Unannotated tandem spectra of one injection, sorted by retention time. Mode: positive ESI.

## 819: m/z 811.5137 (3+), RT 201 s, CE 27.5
309.2796  1000 | 310.2831  187 | 177.1125  145 | 327.2034  51 | 287.1495  41 | 734.7468  40 | 239.1482  38 | 184.0738  37 | 221.1392  36 | 276.1841  35 | 350.3751  34 | 283.1771  34 | 265.0475  32 | 195.1239  32 | 199.0979  31 | 258.3380  29 | 217.2867  27

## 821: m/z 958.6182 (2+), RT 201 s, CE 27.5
309.2796  1000 | 133.0864  435 | 177.1128  144 | 310.2843  47 | 283.1754  39 | 155.0703  35 | 137.0597  32 | 327.2022  32 | 221.1395  28 | 239.1501  27 | 783.1561  22 | 415.2581  22 | 353.3086  21 | 419.2326  21

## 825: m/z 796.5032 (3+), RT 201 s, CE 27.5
309.2794  1000 | 177.1125  244 | 310.2822  182 | 239.1494  99 | 283.1766  88 | 221.1391  61 | 375.2043  57 | 1863.3884  57 | 287.1514  52 | 1803.8264  51 | 371.2296  51 | 175.0968  49 | 243.1232  48 | 327.2026  48 | 1316.6588  48 | 960.2150  47 | 1122.7358  46 | 1484.7002  46

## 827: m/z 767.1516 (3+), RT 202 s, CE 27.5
309.2801  1000 | 177.1125  141 | 2169.4126  106 | 1450.3339  99 | 2170.2380  99 | 1687.3385  93 | 1964.2467  93 | 1089.0782  89 | 599.8659  82 | 310.2839  81 | 388.6181  66 | 257.7730  53

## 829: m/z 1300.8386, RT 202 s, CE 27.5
104.1074  1000 | 485.2639  415 | 91.9488  234 | 459.2477  190 | 91.9540  175 | 779.0602  140 | 270.0429  137 | 173.9243  130 | 138.0391  126 | 126.1524  116 | 108.1343  106

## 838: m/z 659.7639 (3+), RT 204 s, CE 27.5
309.2795  1000 | 177.1125  139 | 310.2824  80 | 283.2650  70 | 1625.2228  35 | 283.1766  34 | 175.0963  33 | 239.1484  31 | 327.2034  30 | 550.6075  30 | 597.3774  29 | 155.0705  29 | 558.9869  27 | 382.0976  26 | 137.0600  25 | 149.1326  25 | 329.0321  25 | 248.3982  23

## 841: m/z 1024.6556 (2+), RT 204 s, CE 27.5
309.2794  1000 | 310.2825  139 | 184.0733  118 | 485.2668  111 | 177.1123  86 | 529.4005  78 | 486.2703  68 | 496.3423  64 | 544.3417  53 | 545.3424  51 | 1574.3622  41 | 1505.3182  40 | 1499.7512  38 | 175.0971  33 | 1204.5420  31 | 615.8833  29 | 344.5065  28 | 345.3084  27

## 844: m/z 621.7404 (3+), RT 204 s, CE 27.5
283.2639  1000 | 184.0735  780 | 133.0860  675 | 1703.6595  645 | 1441.3318  564 | 473.6343  470 | 203.3513  312 | 212.3912  297 | 154.8799  296 | 147.6791  279

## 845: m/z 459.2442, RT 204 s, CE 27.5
459.2485  1000 | 146.9821  404 | 91.9520  320 | 313.2740  241 | 89.0599  139 | 133.0867  116 | 119.1255  84 | 404.4427  77 | 184.2337  69 | 141.0187  69 | 315.2198  68 | 66.9301  63 | 100.0715  60

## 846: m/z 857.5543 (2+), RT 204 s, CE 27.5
283.2638  1000 | 133.0863  269 | 177.1132  82 | 309.2806  55 | 283.2323  37 | 581.4715  35 | 556.5079  35 | 534.9904  32 | 420.0654  30 | 131.0709  30 | 222.2487  29 | 203.8773  22 | 171.5050  22 | 205.7036  21

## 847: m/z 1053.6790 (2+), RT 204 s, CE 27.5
485.2647  1000 | 544.3384  793 | 473.2637  691 | 532.3399  579 | 309.2786  191 | 545.3452  164 | 486.2719  161 | 146.9819  152 | 327.2897  92 | 527.7087  66 | 535.9644  66 | 541.1581  66 | 248.5795  57 | 191.8982  49 | 148.9817  47 | 160.1829  44 | 161.1676  44 | 186.9192  41

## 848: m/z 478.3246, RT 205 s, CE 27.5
478.3307  1000 | 86.0967  455 | 91.9493  271 | 419.2567  216 | 91.9557  80 | 163.0160  73 | 176.9202  57 | 125.0000  48 | 146.0950  47 | 239.2383  42 | 60.9800  34 | 69.9791  32

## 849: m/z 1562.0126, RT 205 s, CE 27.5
1259.3562  1000 | 943.0750  993 | 420.9976  962 | 883.7432  945 | 432.3403  894 | 485.2675  859 | 301.6726  754 | 353.0591  734 | 375.2549  729 | 295.8729  701 | 232.5142  659 | 217.3392  632 | 307.5948  622 | 154.8924  521 | 130.8569  460

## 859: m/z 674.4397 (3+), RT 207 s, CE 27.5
309.2794  1000 | 310.2830  220 | 177.1125  132 | 327.2029  39 | 283.1759  34 | 415.2567  32 | 155.0699  31 | 283.2643  30 | 175.0970  29 | 239.1503  28 | 287.1500  23 | 459.2862  23 | 371.2288  22 | 184.0736  20

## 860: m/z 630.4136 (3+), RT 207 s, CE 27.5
309.2797  1000 | 133.0865  495 | 283.2645  250 | 177.1129  208 | 310.2844  208 | 283.1775  93 | 1525.7892  91 | 974.5905  88 | 1720.1204  86 | 465.6653  75 | 293.8895  61 | 243.1260  56 | 175.0975  55 | 169.4965  43

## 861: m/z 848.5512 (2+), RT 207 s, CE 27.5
309.2795  1000 | 133.0863  551 | 177.1127  170 | 131.0706  49 | 327.2033  42 | 283.1759  41 | 155.0703  40 | 175.0966  39 | 375.2041  39 | 287.1498  37 | 310.2823  33 | 243.1228  31 | 239.1505  30 | 137.0598  30 | 331.1765  26 | 419.2279  24 | 463.2550  24 | 199.0965  24

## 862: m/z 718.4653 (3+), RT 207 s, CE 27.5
309.2795  1000 | 310.2830  198 | 177.1124  140 | 283.1763  35 | 221.1386  34 | 327.2029  29 | 239.1494  29 | 175.0968  27 | 459.2822  26 | 371.2289  26 | 415.2545  22 | 155.0703  21

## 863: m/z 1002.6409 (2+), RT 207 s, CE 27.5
309.2795  1000 | 177.1120  93 | 1928.3092  35 | 1581.3174  32 | 306.9463  29 | 662.1130  29 | 904.2942  28 | 221.1378  26 | 462.4411  26 | 418.9033  25 | 442.2951  25 | 534.9573  24 | 309.3091  21 | 237.5679  21

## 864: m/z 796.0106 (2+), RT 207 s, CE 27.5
133.0864  1000 | 309.2795  571 | 177.1127  295 | 155.0708  82 | 131.0706  81 | 239.1505  78 | 137.0600  75 | 283.1769  72 | 111.0443  71 | 113.0600  58 | 175.0971  54 | 287.1510  48 | 375.2037  46 | 221.1389  41 | 331.1767  39 | 327.2024  37 | 371.2285  37 | 195.1237  37

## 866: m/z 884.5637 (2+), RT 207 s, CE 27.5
309.2796  1000 | 133.0863  542 | 310.2842  183 | 177.1124  150 | 137.0602  40 | 134.0893  39 | 131.0703  38 | 155.0704  36 | 327.2030  34 | 1044.5304  32 | 463.2528  29 | 1032.3793  29 | 1303.7482  29 | 287.1493  29 | 283.1754  29 | 789.5793  27 | 419.2281  27 | 331.1736  25

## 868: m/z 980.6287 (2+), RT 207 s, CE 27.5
309.2796  1000 | 177.1127  114 | 310.2825  34 | 283.1757  30 | 175.0967  29 | 221.1394  27 | 1710.4242  25 | 1534.0326  22 | 463.2522  21 | 1901.4615  20

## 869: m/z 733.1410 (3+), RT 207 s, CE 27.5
309.2797  1000 | 310.2830  172 | 177.1126  124 | 327.2038  40 | 283.1762  32 | 239.1492  25 | 155.0709  22 | 175.0973  22 | 591.3524  20

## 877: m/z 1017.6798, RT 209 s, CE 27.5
184.0742  1000 | 104.1074  913 | 91.9532  449 | 522.3566  358 | 496.3430  319 | 133.0862  301 | 468.4343  201 | 312.2378  189 | 116.9691  175 | 388.3869  168 | 220.0535  166 | 357.1979  166

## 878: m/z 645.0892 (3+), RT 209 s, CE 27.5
309.2798  1000 | 133.0863  421 | 310.2841  201 | 177.1124  124 | 283.2631  55 | 283.1777  55 | 1268.2876  52 | 1095.7217  50 | 872.0013  43 | 633.9486  43 | 568.4554  42 | 524.0295  38 | 195.1242  34 | 175.0972  32 | 135.1175  31 | 245.1365  31 | 232.5751  28 | 155.2150  26

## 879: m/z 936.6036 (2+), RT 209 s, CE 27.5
309.2797  1000 | 133.0864  293 | 310.2831  171 | 177.1127  106 | 327.2027  28 | 131.0707  26 | 155.0708  26 | 137.0602  24 | 175.0965  23 | 419.2289  23 | 221.1385  21 | 283.1754  21 | 463.2544  21

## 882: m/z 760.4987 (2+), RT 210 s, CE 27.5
309.2795  1000 | 133.0864  752 | 177.1133  322 | 310.2826  202 | 283.2630  82 | 134.0895  81 | 113.0602  70 | 1225.1881  63 | 155.0704  62 | 358.7355  59 | 354.4242  58 | 336.1460  55 | 301.5902  54 | 167.5397  53 | 245.0681  52 | 123.0979  52 | 117.8100  51 | 117.4777  51

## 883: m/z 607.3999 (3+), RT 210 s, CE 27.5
283.2641  1000 | 1027.3773  739 | 423.3730  635 | 273.1117  567 | 283.9155  562 | 344.0106  516 | 284.2676  510 | 281.0367  507 | 318.4292  471 | 222.8668  413

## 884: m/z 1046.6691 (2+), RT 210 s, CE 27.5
309.2794  1000 | 310.2821  169 | 743.1174  125 | 1102.9535  116 | 270.9917  78 | 225.1663  74 | 145.4605  54

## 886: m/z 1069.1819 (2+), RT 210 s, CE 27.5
309.2785  1000 | 260.5737  170 | 192.2107  169 | 297.8246  160 | 198.1333  144 | 175.7095  135 | 210.5214  130

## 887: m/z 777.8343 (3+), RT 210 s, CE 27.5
309.2800  1000 | 310.2858  208 | 1739.4260  201 | 1405.7283  147 | 185.2840  116 | 177.8516  102

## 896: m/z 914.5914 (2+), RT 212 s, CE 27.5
309.2795  1000 | 133.0864  266 | 177.1127  94 | 283.1749  33 | 310.2830  26 | 137.0592  25 | 175.0964  23 | 131.0700  22 | 327.2013  20

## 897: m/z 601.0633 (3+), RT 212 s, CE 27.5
309.2800  1000 | 133.0858  555 | 723.4885  309 | 754.1841  281 | 728.6402  271 | 378.7736  245 | 154.4458  165 | 192.5580  164

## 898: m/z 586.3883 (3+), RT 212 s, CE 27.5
527.2588  1000 | 309.2791  514 | 1222.2292  391 | 518.3216  350 | 133.0860  346 | 455.4843  276 | 266.6754  265 | 192.0349  222 | 176.3234  220 | 141.9153  187 | 127.7304  176 | 128.6376  172

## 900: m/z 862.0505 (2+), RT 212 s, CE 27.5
309.2796  1000 | 133.0865  344 | 177.1130  124 | 310.2834  43 | 283.1771  39 | 131.0704  36 | 199.0970  31 | 155.0706  29 | 419.2294  29 | 239.1491  27 | 137.0597  27 | 1374.1338  24 | 221.1373  23 | 463.2561  22 | 175.0975  20

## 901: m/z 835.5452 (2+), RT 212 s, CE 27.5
283.2641  1000 | 133.0862  267 | 177.1120  88 | 309.2813  64 | 1253.1096  53 | 1047.2689  43 | 865.5695  40 | 283.1772  37 | 219.8632  37 | 514.3527  37 | 137.0598  35 | 214.6761  27 | 148.7986  21

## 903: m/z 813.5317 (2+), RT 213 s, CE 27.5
283.2640  1000 | 133.0864  219 | 177.1125  78 | 283.1773  45 | 1258.7618  43 | 880.1606  42 | 1306.0895  41 | 309.2801  32 | 238.6782  28 | 250.2138  27 | 137.0605  27 | 284.2685  27 | 199.5731  26 | 132.1280  23

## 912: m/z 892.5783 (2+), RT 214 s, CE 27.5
309.2795  1000 | 133.0863  253 | 177.1127  88 | 310.2850  42 | 283.1764  29 | 175.0966  28 | 375.2038  27 | 419.2293  22 | 155.0701  21

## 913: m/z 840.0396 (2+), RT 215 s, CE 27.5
309.2795  1000 | 133.0863  381 | 177.1124  98 | 310.2823  43 | 137.0596  39 | 131.0702  31 | 283.1761  27 | 239.1484  25 | 155.0702  24 | 287.1496  20

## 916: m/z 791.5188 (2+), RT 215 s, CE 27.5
283.2638  1000 | 133.0862  215 | 177.1124  71 | 864.8426  54 | 451.4829  52 | 309.2794  48 | 571.7233  48 | 807.0662  46 | 442.1765  44 | 222.8733  38 | 284.2693  37 | 325.1806  36 | 227.3980  32 | 147.5021  27 | 125.1661  27 | 125.0594  25 | 110.9041  24 | 111.1086  24

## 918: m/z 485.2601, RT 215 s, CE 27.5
104.1074  1000 | 485.2648  958 | 91.9521  799 | 146.9823  536 | 105.1107  443 | 243.1640  187 | 314.1443  177 | 334.3591  177 | 104.1018  149

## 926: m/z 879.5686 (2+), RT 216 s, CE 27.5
283.2639  1000 | 133.0859  328 | 494.6468  218 | 363.4219  211 | 560.0515  186 | 451.6470  166 | 369.4123  163 | 409.0696  163 | 277.4925  154 | 197.3929  138 | 179.5744  118 | 169.8612  107

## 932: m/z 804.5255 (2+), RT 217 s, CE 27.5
309.2795  1000 | 133.0863  302 | 177.1128  87 | 155.0708  30 | 310.2836  30 | 287.1501  29 | 331.1760  27 | 137.0594  26 | 239.1493  26 | 375.2027  25 | 419.2283  25 | 131.0701  24 | 111.0438  24 | 283.1757  23 | 175.0961  21

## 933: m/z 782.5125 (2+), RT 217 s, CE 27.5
309.2794  1000 | 133.0864  344 | 177.1127  107 | 310.2829  42 | 331.1773  34 | 155.0704  33 | 287.1493  31 | 375.2029  29 | 175.0965  29 | 131.0699  28 | 419.2292  27 | 111.0438  26 | 243.1233  25 | 327.2020  25 | 239.1499  25 | 283.1752  24 | 199.0968  24 | 137.0592  23

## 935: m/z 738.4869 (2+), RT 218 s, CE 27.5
309.2795  1000 | 133.0863  784 | 177.1128  227 | 287.1499  78 | 131.0708  66 | 111.0445  59 | 331.1761  56 | 155.0709  54 | 239.1494  54 | 137.0600  51 | 195.1239  46 | 375.2025  39 | 243.1228  37 | 327.2024  37 | 181.0859  34 | 199.0974  33 | 283.1761  32 | 221.1394  31

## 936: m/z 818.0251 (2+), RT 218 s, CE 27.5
309.2795  1000 | 133.0863  370 | 310.2831  250 | 177.1127  95 | 375.2012  34 | 137.0597  33 | 155.0704  29 | 195.1230  28 | 239.1494  28 | 327.2008  26 | 283.1761  26 | 131.0700  26 | 287.1501  26 | 134.0898  23 | 175.0957  23

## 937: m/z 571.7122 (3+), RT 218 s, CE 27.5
512.2834  1000 | 511.2804  106 | 489.6891  65 | 146.9821  61 | 184.0744  61 | 275.1498  52 | 185.4194  49 | 275.1173  49 | 224.2693  45 | 226.4254  43 | 138.2562  41 | 128.0649  40 | 133.0856  34

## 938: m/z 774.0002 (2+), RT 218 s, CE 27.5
309.2795  1000 | 133.0864  449 | 310.2826  199 | 177.1123  139 | 155.0708  54 | 131.0706  49 | 239.1502  46 | 111.0444  41 | 113.0603  39 | 175.0974  37 | 137.0601  34 | 331.1766  34 | 287.1509  33 | 283.1754  29 | 134.0895  29 | 375.2042  27 | 199.0974  27 | 419.2325  24

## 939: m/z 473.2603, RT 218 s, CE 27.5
473.2660  1000 | 146.9826  375 | 327.2905  343 | 91.9513  269 | 343.4226  92 | 306.6747  82 | 242.2677  78 | 183.8825  74 | 56.0088  65

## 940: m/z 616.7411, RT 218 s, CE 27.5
557.1642  1000 | 558.1667  161 | 89.0601  135 | 91.9525  114 | 133.0864  110 | 309.2817  68 | 61.9066  49 | 87.0441  40 | 90.0632  36

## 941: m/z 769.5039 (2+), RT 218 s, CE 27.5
283.2641  1000 | 133.0862  334 | 778.9891  124 | 309.2779  102 | 368.5962  100 | 670.6982  93 | 744.2794  90 | 177.1127  84

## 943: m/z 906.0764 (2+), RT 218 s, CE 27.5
309.2786  1000 | 133.0859  380 | 177.1120  119 | 155.0701  108 | 351.7721  75 | 180.9933  68 | 217.4693  68 | 171.5582  64 | 205.8831  63

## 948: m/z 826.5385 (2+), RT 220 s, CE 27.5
309.2795  1000 | 133.0864  267 | 177.1126  84 | 310.2824  47 | 419.2288  26 | 131.0700  25 | 375.2025  24 | 243.1234  22 | 155.0701  21 | 137.0597  20 | 175.0966  20

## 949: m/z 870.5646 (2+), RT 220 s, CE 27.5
309.2794  1000 | 133.0863  271 | 177.1127  83 | 310.2845  42 | 327.2036  34 | 131.0706  27 | 331.1764  23 | 287.1496  22 | 155.0712  20

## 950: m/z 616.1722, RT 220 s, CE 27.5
616.1788  1000 | 557.1656  323 | 89.0601  29 | 91.9509  24 | 61.9068  17 | 309.2809  17 | 133.0863  12 | 557.0783  11 | 188.0168  8 | 113.9514  8

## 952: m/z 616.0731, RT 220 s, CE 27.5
557.1655  1000 | 89.0600  85 | 61.9070  53 | 309.2788  49 | 133.0867  43 | 91.9505  39 | 87.0446  27 | 543.1520  25 | 498.1492  22

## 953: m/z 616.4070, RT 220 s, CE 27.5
557.1655  1000 | 91.9524  63 | 61.9069  55 | 89.0602  53 | 133.0866  49 | 309.2803  32 | 498.1562  30 | 411.4906  26 | 57.9195  21

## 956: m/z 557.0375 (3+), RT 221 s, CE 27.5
513.9422  1000 | 394.8942  888 | 296.6826  826 | 191.5033  656 | 153.3904  621 | 163.0889  603 | 148.2730  602 | 133.5195  524

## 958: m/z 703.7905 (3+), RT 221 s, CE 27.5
309.2791  1000 | 283.2639  594 | 1939.9585  281 | 177.1126  275 | 755.9187  223 | 393.7562  212 | 302.5050  204 | 596.8768  201 | 459.7740  185 | 280.2823  176

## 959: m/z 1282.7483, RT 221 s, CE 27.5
89.0601  1000 | 133.0861  875 | 91.9494  825 | 309.2805  453 | 641.7343  374 | 638.6482  365 | 1196.2643  361 | 281.1531  353 | 604.5890  336

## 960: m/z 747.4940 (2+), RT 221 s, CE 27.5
283.2639  1000 | 133.0860  531 | 148.4371  248 | 770.8118  213 | 242.9356  212 | 719.7505  209 | 309.2807  208 | 533.4581  208 | 426.8839  192 | 839.5945  186 | 151.7962  182 | 771.0807  181 | 768.4648  178 | 150.1017  175 | 189.3565  171

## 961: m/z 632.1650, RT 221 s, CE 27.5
632.1714  1000 | 91.9506  542 | 236.1355  220 | 204.8063  220 | 398.4303  210 | 216.1180  190 | 104.1076  172 | 131.0357  150

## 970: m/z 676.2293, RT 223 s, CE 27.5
616.1786  1000 | 557.1649  100 | 657.2028  25

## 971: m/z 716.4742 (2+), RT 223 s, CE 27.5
309.2795  1000 | 133.0863  384 | 177.1131  90 | 111.0445  50 | 310.2845  46 | 243.1233  39 | 155.0699  39 | 331.1773  36 | 287.1487  32 | 239.1476  31 | 113.0598  31 | 419.2274  28 | 327.2023  28 | 151.0976  26 | 283.1736  25 | 117.0906  24 | 1136.2126  23 | 175.0967  23

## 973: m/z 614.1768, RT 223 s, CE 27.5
614.1835  1000 | 555.1688  204 | 91.9503  124 | 89.0602  79 | 226.0400  69 | 459.1109  56

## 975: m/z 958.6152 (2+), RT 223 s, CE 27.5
309.2794  1000 | 133.0861  271 | 1870.4032  218 | 1515.3301  194 | 901.3452  184 | 992.1393  184 | 1027.8999  173 | 311.2961  164 | 630.4188  161 | 177.4298  89

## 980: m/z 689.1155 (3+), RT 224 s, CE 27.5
309.2795  1000 | 1330.4303  554 | 695.0013  400 | 257.1185  343 | 169.3755  302 | 209.7358  297 | 213.0888  282 | 161.7312  247

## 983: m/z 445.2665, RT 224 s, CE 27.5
91.0577  1000 | 359.0285  991 | 91.9504  990 | 432.4297  663 | 82.9418  558 | 222.0107  530 | 56.0766  459 | 64.9212  456

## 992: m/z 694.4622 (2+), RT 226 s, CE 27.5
309.2798  1000 | 133.0863  348 | 177.1123  102 | 184.0737  79 | 640.6466  66 | 1071.4017  61 | 323.2187  59 | 550.5197  55 | 199.0969  53 | 524.1263  52 | 175.7049  47

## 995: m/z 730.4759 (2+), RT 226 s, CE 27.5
309.2794  1000 | 133.0864  474 | 310.2837  190 | 184.0741  97 | 177.1123  97 | 111.0447  57 | 131.0705  49 | 857.4124  46 | 463.3363  45 | 689.9841  45 | 539.3820  45 | 178.2813  44 | 239.1510  44 | 199.0966  43 | 126.5153  43 | 336.2166  40 | 374.5592  40 | 213.5558  39

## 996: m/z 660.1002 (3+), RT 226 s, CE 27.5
309.2805  1000 | 619.1902  893 | 184.0738  662 | 1572.0992  407 | 1294.4216  395 | 1279.8704  388 | 1066.0433  385 | 496.7570  350 | 412.9568  303 | 458.1082  296 | 362.4084  262 | 190.4131  261 | 257.8007  258 | 191.1091  197

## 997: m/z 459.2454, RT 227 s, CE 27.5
91.9501  1000 | 459.2487  761 | 146.9825  631 | 140.8677  199

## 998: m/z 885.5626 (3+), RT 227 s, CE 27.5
311.2954  1000 | 309.2809  362 | 246.4882  241 | 352.9971  200 | 339.2024  178 | 182.0704  154

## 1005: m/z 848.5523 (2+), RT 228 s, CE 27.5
309.2794  1000 | 133.0863  224 | 177.1123  79 | 309.3142  48 | 555.7512  43 | 310.2849  43 | 447.6671  39 | 534.6151  38 | 265.2557  38 | 512.2309  37 | 335.2989  37 | 433.3469  35 | 607.6592  35 | 366.6385  34 | 175.0960  28 | 179.2437  24 | 186.3169  24 | 155.0698  24

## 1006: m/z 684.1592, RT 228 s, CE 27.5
91.9491  1000 | 89.0602  803 | 521.1377  789 | 91.9543  672 | 498.5602  554 | 632.5707  502 | 456.2328  463

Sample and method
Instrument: Thermo Q Exactive Orbitrap
Study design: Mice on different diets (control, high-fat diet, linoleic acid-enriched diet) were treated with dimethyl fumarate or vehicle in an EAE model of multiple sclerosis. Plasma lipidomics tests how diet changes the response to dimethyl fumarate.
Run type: pooled QC
This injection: material: Blood (plasma); chromatography: Reversed phase; Thermo Acclaim C30 (150 x 2.1mm,3um)
Data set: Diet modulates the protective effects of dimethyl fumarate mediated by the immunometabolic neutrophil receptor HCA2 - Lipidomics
